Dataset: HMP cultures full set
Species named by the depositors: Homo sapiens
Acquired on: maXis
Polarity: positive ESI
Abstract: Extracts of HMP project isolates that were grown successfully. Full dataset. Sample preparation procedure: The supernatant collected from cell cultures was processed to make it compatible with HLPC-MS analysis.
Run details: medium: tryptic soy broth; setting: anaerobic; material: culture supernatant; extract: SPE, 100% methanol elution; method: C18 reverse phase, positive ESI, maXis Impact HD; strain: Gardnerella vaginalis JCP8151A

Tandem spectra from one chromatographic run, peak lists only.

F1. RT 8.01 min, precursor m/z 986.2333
**TOP, >50%** 239.094, 299.060, 355.069, 429.090, 431.089, 505.105, 986.234
**HIGH, 20-50%** 149.044, 225.042, 240.096, 300.061, 301.060, 356.071, 357.068, 359.031, 430.087, 503.106, 504.110

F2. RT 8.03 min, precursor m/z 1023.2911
**TOP, >50%** 239.094, 299.061, 429.089
**HIGH, 20-50%** 167.053, 221.083, 225.040, 281.048, 300.059, 355.069, 359.030, 430.094, 503.107, 504.103
**MID, 5-20%** 207.032, 227.014, 341.024, 356.071, 431.090

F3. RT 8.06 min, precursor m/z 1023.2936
**TOP, >50%** 239.096, 299.063, 355.069, 429.087
**HIGH, 20-50%** 149.045, 225.044, 295.105, 300.063, 356.067, 357.068, 359.027, 431.084, 503.112, 504.104, 505.100
**MID, 5-20%** 281.054, 285.006, 430.081

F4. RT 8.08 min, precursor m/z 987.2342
**TOP, >50%** 985.234, 987.235
**HIGH, 20-50%** 239.094, 299.062, 300.061, 301.060, 355.071, 431.088, 505.104
**MID, 5-20%** 149.044, 167.056, 225.043, 357.069, 429.087, 430.091, 432.085, 504.106, 983.273

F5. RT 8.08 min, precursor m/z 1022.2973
**TOP, >50%** 149.044, 225.043, 239.092, 299.059, 355.067, 359.031, 429.092, 503.111
**HIGH, 20-50%** 147.069, 167.052, 221.084, 266.998, 281.053, 285.017, 356.071, 360.026, 415.034, 504.098

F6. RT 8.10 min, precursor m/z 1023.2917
**TOP, >50%** 239.095, 299.062, 355.070, 429.089, 503.107
**HIGH, 20-50%** 149.044, 225.042, 240.095, 285.012, 300.065, 356.070, 359.026, 430.084, 504.110, 505.108
**MID, 5-20%** 281.051, 341.014, 357.068

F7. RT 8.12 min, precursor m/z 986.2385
**TOP, >50%** 239.093, 299.061, 986.235
**HIGH, 20-50%** 149.044, 225.042, 300.063, 301.062, 355.070, 356.069, 357.068, 359.028, 429.089, 430.090, 431.089, 503.107, 504.108, 505.108, 506.105

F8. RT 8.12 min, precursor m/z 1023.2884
**TOP, >50%** 299.061, 355.072, 429.087, 503.105
**HIGH, 20-50%** 149.044, 167.055, 221.083, 225.043, 239.094, 266.999, 281.049, 285.008, 300.062, 359.026, 430.090, 505.105
**MID, 5-20%** 360.030, 504.107

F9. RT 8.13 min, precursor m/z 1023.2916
**TOP, >50%** 239.094, 299.061, 355.070, 429.087, 503.106
**HIGH, 20-50%** 149.045, 221.085, 300.064, 356.071, 357.069, 359.029, 430.089, 431.088, 504.110, 505.104
**MID, 5-20%** 225.041, 281.052, 369.121

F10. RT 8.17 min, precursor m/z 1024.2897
**TOP, >50%** 239.093, 299.061, 355.067, 429.088, 503.110
**HIGH, 20-50%** 149.045, 225.042, 281.051, 295.104, 300.063, 356.072, 357.072, 359.026, 369.118, 430.089, 431.087, 504.106, 505.107

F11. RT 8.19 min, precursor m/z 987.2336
**TOP, >50%** 985.233, 987.233
**HIGH, 20-50%** 239.095, 299.061, 300.063, 429.092, 431.089, 505.106, 506.106
**MID, 5-20%** 149.044, 225.045, 301.057, 355.069, 356.071, 357.066, 430.087, 432.086, 504.107

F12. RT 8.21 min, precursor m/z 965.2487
**TOP, >50%** 239.095, 299.062, 355.069, 429.087
**HIGH, 20-50%** 149.045, 221.084, 225.043, 300.064, 359.030, 430.089, 503.108, 504.108
**MID, 5-20%** 167.055, 281.053, 295.103, 356.071, 357.065, 415.036

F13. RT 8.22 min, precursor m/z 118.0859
**TOP, >50%** 118.084
**MID, 5-20%** 76.932, 94.939
**LOW, <5%** 76.050

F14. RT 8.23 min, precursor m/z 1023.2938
**TOP, >50%** 239.095, 299.061, 355.070, 429.090, 503.106
**HIGH, 20-50%** 149.043, 167.056, 221.084, 225.043, 281.050, 300.062, 356.073, 359.029, 369.119, 430.089, 431.087, 504.110, 505.100

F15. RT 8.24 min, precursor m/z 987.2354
**TOP, >50%** 985.233, 987.232
**HIGH, 20-50%** 225.042, 239.095, 299.063, 431.087
**MID, 5-20%** 147.066, 149.045, 221.086, 285.009, 300.060, 301.059, 355.071, 356.070, 429.084, 430.091, 505.103, 506.104

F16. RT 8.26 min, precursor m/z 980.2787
**TOP, >50%** 239.095, 299.061, 355.070, 429.089, 503.107
**HIGH, 20-50%** 149.044, 167.054, 221.085, 225.042, 281.051, 295.104, 300.062, 356.072, 359.028, 430.089, 504.107, 505.103, 980.278

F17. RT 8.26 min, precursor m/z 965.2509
**TOP, >50%** 239.093, 299.061, 429.087
**HIGH, 20-50%** 149.045, 167.054, 221.085, 225.042, 285.011, 355.067, 359.029, 430.088, 503.107
**MID, 5-20%** 240.097, 281.053, 300.062, 356.072, 360.029, 431.089

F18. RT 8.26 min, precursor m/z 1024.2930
**TOP, >50%** 299.062, 355.068, 429.087, 503.105
**HIGH, 20-50%** 149.044, 221.083, 225.042, 239.095, 300.062, 356.071, 357.066, 359.030, 430.089, 504.107, 505.112
**MID, 5-20%** 281.052, 369.123, 431.092

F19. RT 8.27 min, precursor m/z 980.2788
**TOP, >50%** 239.094, 299.061, 355.069, 429.088, 503.107
**HIGH, 20-50%** 149.044, 221.085, 225.042, 281.050, 295.101, 300.061, 356.071, 359.027, 430.089, 431.087, 504.108, 505.107, 980.280

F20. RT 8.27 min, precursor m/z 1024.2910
**TOP, >50%** 225.043, 239.096, 299.062, 355.070, 359.027, 429.088, 503.106
**HIGH, 20-50%** 149.044, 167.054, 221.082, 281.052, 285.008, 300.063, 356.068, 369.117, 430.087, 504.108, 505.102

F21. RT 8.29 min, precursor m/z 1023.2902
**TOP, >50%** 225.042, 239.093, 299.061, 355.070, 429.090, 503.108
**HIGH, 20-50%** 149.044, 167.056, 221.087, 266.999, 281.049, 300.062, 344.979, 359.027, 430.090, 431.085, 504.108, 505.102

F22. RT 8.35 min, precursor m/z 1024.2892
**TOP, >50%** 239.094, 299.061, 355.070, 429.088, 430.089, 503.106
**HIGH, 20-50%** 149.043, 167.055, 225.044, 281.050, 300.060, 356.072, 359.027, 431.086, 504.108, 505.104
**MID, 5-20%** 221.084, 295.103

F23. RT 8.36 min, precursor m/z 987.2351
**TOP, >50%** 985.237, 987.231
**HIGH, 20-50%** 239.093, 240.095, 299.061, 300.063, 301.059, 355.069, 357.067, 431.088, 504.109, 505.105, 506.106
**MID, 5-20%** 225.045, 241.092, 356.072, 430.088, 432.090

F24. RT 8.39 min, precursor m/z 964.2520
**TOP, >50%** 239.095, 299.061, 355.071, 429.089, 503.108
**HIGH, 20-50%** 149.044, 167.055, 221.084, 225.043, 295.101, 356.070, 359.027, 415.038, 430.089, 431.086, 504.108
**MID, 5-20%** 300.059, 505.109

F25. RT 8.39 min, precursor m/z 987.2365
**TOP, >50%** 985.235, 987.235
**HIGH, 20-50%** 225.041, 239.094, 299.061, 301.060, 431.090
**MID, 5-20%** 149.045, 167.055, 281.052, 300.063, 355.070, 357.069, 359.028, 430.095, 432.086, 504.108, 505.110

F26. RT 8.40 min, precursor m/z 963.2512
**TOP, >50%** 239.096, 299.062, 355.069, 429.090, 503.106
**HIGH, 20-50%** 149.044, 167.056, 221.084, 225.042, 281.049, 300.060, 356.069, 359.028, 415.036, 430.089, 431.088, 504.107
**MID, 5-20%** 505.109

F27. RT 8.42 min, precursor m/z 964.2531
**TOP, >50%** 239.094, 299.061, 355.071, 429.088, 503.107
**HIGH, 20-50%** 149.045, 167.055, 221.084, 225.043, 240.096, 281.050, 356.070, 359.030, 430.089, 504.110
**MID, 5-20%** 147.066, 285.009, 300.063

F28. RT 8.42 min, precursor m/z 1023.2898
**TOP, >50%** 239.094, 299.061, 355.067, 429.089, 503.107
**HIGH, 20-50%** 147.066, 149.044, 221.085, 225.043, 240.098, 281.052, 285.014, 300.062, 356.067, 359.029, 430.092, 504.109
**MID, 5-20%** 266.999

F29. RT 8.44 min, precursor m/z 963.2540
**TOP, >50%** 225.042, 239.095, 299.060, 355.069, 429.088
**HIGH, 20-50%** 149.045, 167.055, 221.082, 281.050, 300.061, 359.027, 415.035, 430.089, 503.104
**MID, 5-20%** 147.066, 295.102, 356.069, 504.106

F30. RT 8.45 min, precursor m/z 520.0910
**TOP, >50%** 167.054
**HIGH, 20-50%** 91.057, 149.048, 299.061
**MID, 5-20%** 147.062, 149.015, 165.929, 168.052, 168.070, 195.970, 211.061, 215.998, 221.076, 285.222, 298.028, 330.974, 452.516, 505.066

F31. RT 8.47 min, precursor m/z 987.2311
**TOP, >50%** 985.232, 987.234
**HIGH, 20-50%** 239.096, 299.060, 357.067, 431.086, 505.107
**MID, 5-20%** 149.045, 225.041, 241.090, 300.060, 301.061, 355.068, 429.091, 430.088, 432.086, 504.111, 506.103

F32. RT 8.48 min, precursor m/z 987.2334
**TOP, >50%** 985.236, 987.233
**HIGH, 20-50%** 239.094, 299.061, 430.092
**MID, 5-20%** 300.063, 301.060, 355.072, 356.072, 357.066, 359.029, 429.088, 431.086, 504.106, 505.105, 506.105, 983.278, 984.274

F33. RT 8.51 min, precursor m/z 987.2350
**TOP, >50%** 985.231, 987.232
**HIGH, 20-50%** 299.061, 431.089
**MID, 5-20%** 239.095, 240.094, 300.062, 301.061, 355.071, 356.072, 357.070, 429.088, 430.092, 432.088, 503.108, 505.107, 506.107, 983.276

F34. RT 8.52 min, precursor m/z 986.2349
**TOP, >50%** 239.094, 299.061, 431.086, 505.104, 986.233
**HIGH, 20-50%** 149.044, 225.042, 300.064, 301.061, 355.069, 356.070, 357.070, 359.028, 429.089, 430.088, 503.106, 504.108, 506.106

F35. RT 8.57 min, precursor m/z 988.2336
**TOP, >50%** 985.233, 986.232, 988.232
**MID, 5-20%** 239.095, 240.097, 299.061, 301.056, 302.065, 355.071, 360.032, 430.087, 431.083, 432.089, 504.107, 505.110, 506.112, 507.108, 984.282

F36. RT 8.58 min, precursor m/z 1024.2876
**TOP, >50%** 239.094, 299.061, 355.069, 429.089, 503.107
**HIGH, 20-50%** 225.042, 281.055, 285.010, 300.061, 356.071, 359.029, 430.092, 504.106, 505.104
**MID, 5-20%** 149.046, 301.057, 357.067, 431.093

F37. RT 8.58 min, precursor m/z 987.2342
**TOP, >50%** 985.241, 987.234
**HIGH, 20-50%** 225.042, 239.095, 241.093, 299.061, 300.062, 301.060, 355.069, 356.069, 430.091, 504.109, 505.106
**MID, 5-20%** 149.043, 167.057, 431.087, 503.107, 506.105

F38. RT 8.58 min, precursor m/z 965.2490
**TOP, >50%** 225.042, 239.096, 299.061, 355.072, 429.088
**HIGH, 20-50%** 147.064, 149.044, 167.054, 221.084, 281.051, 285.010, 300.061, 359.026, 430.087, 503.108
**MID, 5-20%** 240.094, 295.103, 301.058

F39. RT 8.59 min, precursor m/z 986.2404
**TOP, >50%** 225.042, 239.094, 299.063, 429.090, 431.087, 505.107, 986.238
**HIGH, 20-50%** 221.085, 240.095, 300.062, 301.062, 355.069, 356.073, 357.066, 430.086, 503.107, 504.109, 983.273

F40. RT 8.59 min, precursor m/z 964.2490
**TOP, >50%** 239.095, 299.060, 429.085
**HIGH, 20-50%** 149.044, 167.056, 225.043, 300.061, 355.071, 356.073, 359.028, 430.090, 503.106
**MID, 5-20%** 221.083, 240.094, 281.051, 285.008, 344.975, 431.085

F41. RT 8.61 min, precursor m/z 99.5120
**TOP, >50%** 88.006, 97.009
**HIGH, 20-50%** 98.009
**MID, 5-20%** 82.059

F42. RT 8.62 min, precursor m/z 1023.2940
**TOP, >50%** 239.094, 299.062, 355.070, 429.089, 503.106
**HIGH, 20-50%** 149.044, 221.084, 225.043, 266.999, 285.010, 300.064, 359.031, 430.086, 504.109
**MID, 5-20%** 167.054, 295.104, 356.066, 357.072

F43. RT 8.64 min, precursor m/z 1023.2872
**TOP, >50%** 225.041, 239.092, 299.063, 429.088, 503.106
**HIGH, 20-50%** 149.047, 167.054, 207.032, 221.085, 281.050, 285.011, 295.106, 355.072, 359.026, 415.038, 430.087, 431.088, 504.110

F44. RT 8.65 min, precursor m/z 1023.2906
**TOP, >50%** 225.042, 239.094, 299.061, 355.066, 359.028, 429.086, 503.104
**HIGH, 20-50%** 147.063, 149.045, 167.050, 281.051, 285.012, 300.059, 301.053, 344.974, 356.065, 430.089, 504.104

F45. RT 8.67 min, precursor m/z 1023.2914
**TOP, >50%** 299.062, 355.069, 429.090, 503.107
**HIGH, 20-50%** 147.066, 149.044, 167.057, 225.044, 239.093, 285.011, 295.103, 300.061, 301.060, 356.067, 415.035, 430.084, 504.113
**MID, 5-20%** 344.978

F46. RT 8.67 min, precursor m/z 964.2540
**TOP, >50%** 225.043, 299.061, 429.088
**HIGH, 20-50%** 149.045, 167.049, 221.082, 239.097, 281.047, 285.010, 300.064, 344.976, 355.071, 359.026, 415.042, 430.089, 503.108
**MID, 5-20%** 295.101, 505.107

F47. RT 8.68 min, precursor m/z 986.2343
**TOP, >50%** 239.095, 299.061, 355.069, 429.088, 431.088, 505.105, 986.232
**HIGH, 20-50%** 149.043, 225.042, 240.095, 300.063, 301.059, 356.068, 357.067, 430.089, 503.107, 504.110, 983.273

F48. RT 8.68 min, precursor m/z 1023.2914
**TOP, >50%** 225.041, 239.095, 299.058, 355.071, 359.027, 429.087, 503.106
**HIGH, 20-50%** 149.044, 167.054, 267.000, 281.052, 285.013, 300.064, 360.032, 430.086, 431.089
**MID, 5-20%** 147.063, 504.110

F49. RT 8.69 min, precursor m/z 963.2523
**TOP, >50%** 239.096, 299.063, 355.069, 503.105
**HIGH, 20-50%** 167.055, 225.042, 281.050, 300.061, 357.059, 359.026, 429.091, 430.088
**MID, 5-20%** 149.042, 221.085, 226.041, 266.996, 295.102, 504.120

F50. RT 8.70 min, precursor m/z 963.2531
**TOP, >50%** 225.043, 239.094, 299.063, 355.070, 429.091
**HIGH, 20-50%** 149.045, 167.055, 221.086, 281.051, 300.062, 359.028, 430.089, 503.105, 505.109
**MID, 5-20%** 222.086, 267.000, 356.070, 360.023

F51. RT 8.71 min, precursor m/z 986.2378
**TOP, >50%** 239.095, 299.063, 355.069, 431.087, 505.107, 986.232
**HIGH, 20-50%** 149.043, 221.083, 225.042, 240.095, 300.063, 356.072, 357.064, 429.086, 430.087, 503.110, 504.109, 506.110

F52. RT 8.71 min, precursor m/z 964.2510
**TOP, >50%** 239.095, 299.063, 355.071, 359.028, 429.089
**HIGH, 20-50%** 167.055, 221.086, 225.041, 281.051, 286.010, 300.064, 301.056, 356.072, 415.040, 430.084, 431.091, 503.104
**MID, 5-20%** 295.106

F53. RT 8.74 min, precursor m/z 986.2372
**TOP, >50%** 239.095, 299.061, 357.066, 431.087, 504.109, 505.106, 986.236
**HIGH, 20-50%** 149.045, 225.041, 240.096, 300.062, 301.059, 355.066, 356.067, 429.088, 430.091, 503.103, 982.273

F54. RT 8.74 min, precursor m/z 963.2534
**TOP, >50%** 225.042, 239.096, 299.063, 355.068, 359.028, 429.090, 503.103
**HIGH, 20-50%** 167.052, 221.086, 281.051, 285.008, 301.058, 356.070, 357.073, 360.026, 369.123, 430.097, 504.111

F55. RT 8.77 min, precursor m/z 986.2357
**TOP, >50%** 239.094, 299.061, 355.071, 429.088, 430.090, 431.085, 505.105, 986.238
**HIGH, 20-50%** 149.044, 225.042, 300.061, 301.060, 357.072, 359.027, 503.108, 504.106, 506.104, 982.275

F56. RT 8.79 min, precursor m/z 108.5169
**TOP, >50%** 88.004, 93.955, 97.007
**HIGH, 20-50%** 83.057

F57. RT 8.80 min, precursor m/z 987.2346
**TOP, >50%** 985.233, 987.233
**HIGH, 20-50%** 239.094, 299.061, 355.068, 430.087
**MID, 5-20%** 149.045, 225.041, 240.093, 300.062, 301.061, 358.065, 361.026, 429.090, 431.093, 432.090, 505.105, 506.113

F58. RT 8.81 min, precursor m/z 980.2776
**TOP, >50%** 239.094, 299.061, 355.069, 429.089, 503.108
**HIGH, 20-50%** 149.044, 221.081, 225.042, 281.052, 295.104, 300.063, 356.070, 359.028, 430.087, 431.087, 504.110, 505.105, 980.272

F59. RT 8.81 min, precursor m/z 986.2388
**TOP, >50%** 239.093, 299.061, 355.067, 429.090, 430.089, 431.082, 505.107, 986.233
**HIGH, 20-50%** 149.043, 221.085, 225.041, 240.097, 281.053, 301.059, 356.068, 357.065, 359.029, 503.107

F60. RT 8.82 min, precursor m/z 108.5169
**TOP, >50%** 87.913, 97.010, 107.012
**HIGH, 20-50%** 88.050

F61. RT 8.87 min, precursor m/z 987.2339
**TOP, >50%** 985.230, 987.233
**HIGH, 20-50%** 149.045, 167.054, 225.043, 239.096, 241.087, 281.054, 299.060, 300.068, 301.051, 355.071, 356.074, 430.091, 431.084, 432.088, 505.096, 506.103

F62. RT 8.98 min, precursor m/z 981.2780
**TOP, >50%** 239.094, 299.061, 355.070, 359.028, 429.090, 503.108
**HIGH, 20-50%** 149.045, 167.056, 221.084, 225.043, 226.043, 281.048, 356.071, 357.064, 430.091, 431.080, 504.109, 981.289

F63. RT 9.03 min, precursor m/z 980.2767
**TOP, >50%** 299.062, 355.068, 429.088
**HIGH, 20-50%** 147.064, 149.046, 167.054, 225.046, 239.093, 281.052, 285.009, 300.065, 359.030, 430.085, 503.109
**MID, 5-20%** 283.034, 356.071, 415.041, 504.115

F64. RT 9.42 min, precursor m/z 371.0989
**TOP, >50%** 285.010, 355.068
**HIGH, 20-50%** 225.040, 357.063
**MID, 5-20%** 77.006, 91.056, 107.967, 169.087, 179.105, 222.134, 227.096, 239.237, 245.011, 286.009, 302.191, 317.172, 356.075, 369.256

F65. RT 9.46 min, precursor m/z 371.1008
**TOP, >50%** 285.009, 355.071, 356.071
**HIGH, 20-50%** 91.057
**MID, 5-20%** 82.945, 195.968, 209.015, 223.928, 248.981, 267.000, 268.972, 286.015, 300.149, 355.304, 357.074, 358.075, 369.273, 371.096

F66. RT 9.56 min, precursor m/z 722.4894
**TOP, >50%** 685.434
**HIGH, 20-50%** 439.203, 495.266, 663.456, 664.455, 686.437
**MID, 5-20%** 251.046, 327.077, 383.139, 496.269, 551.325, 607.386
**LOW, <5%** 147.115, 440.205, 552.332, 608.394, 665.453

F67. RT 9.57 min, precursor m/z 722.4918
**TOP, >50%** 663.456, 685.436
**HIGH, 20-50%** 495.266, 664.456, 686.433
**MID, 5-20%** 225.043, 299.063, 327.078, 439.205, 496.271, 607.387, 608.397
**LOW, <5%** 251.034, 267.000, 384.146, 551.347, 587.555, 665.461

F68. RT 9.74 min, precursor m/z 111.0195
**TOP, >50%** 97.009
**HIGH, 20-50%** 78.999, 88.005, 98.005, 106.015, 107.011
**MID, 5-20%** 83.998, 93.044, 98.958, 111.020

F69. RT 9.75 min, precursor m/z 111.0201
**TOP, >50%** 88.004, 97.010, 106.012
**HIGH, 20-50%** 89.001
**MID, 5-20%** 78.998, 84.080, 98.007, 100.015, 107.012

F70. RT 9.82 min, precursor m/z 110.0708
**TOP, >50%** 110.073
**HIGH, 20-50%** 88.003
**MID, 5-20%** 97.012, 98.006, 106.015
**LOW, <5%** 100.950

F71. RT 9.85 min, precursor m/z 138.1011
**TOP, >50%** 138.102
**MID, 5-20%** 83.060, 94.064, 97.076, 116.971, 122.084, 123.076

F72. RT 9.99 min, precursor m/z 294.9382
**TOP, >50%** 90.976, 158.965
**MID, 5-20%** 85.101, 112.068, 153.169, 159.965, 165.089, 170.100, 211.103, 213.100, 226.919, 226.948, 231.147, 240.111, 252.107, 255.283, 276.142, 293.300

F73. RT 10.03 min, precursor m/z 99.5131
**TOP, >50%** 88.005, 97.010
**HIGH, 20-50%** 87.005, 96.010, 98.007
**MID, 5-20%** 79.000, 89.003
**LOW, <5%** 77.999, 83.997

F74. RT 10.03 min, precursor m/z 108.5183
**TOP, >50%** 87.005, 96.010
**HIGH, 20-50%** 77.999
**MID, 5-20%** 86.007, 95.013, 97.010
**LOW, <5%** 98.016
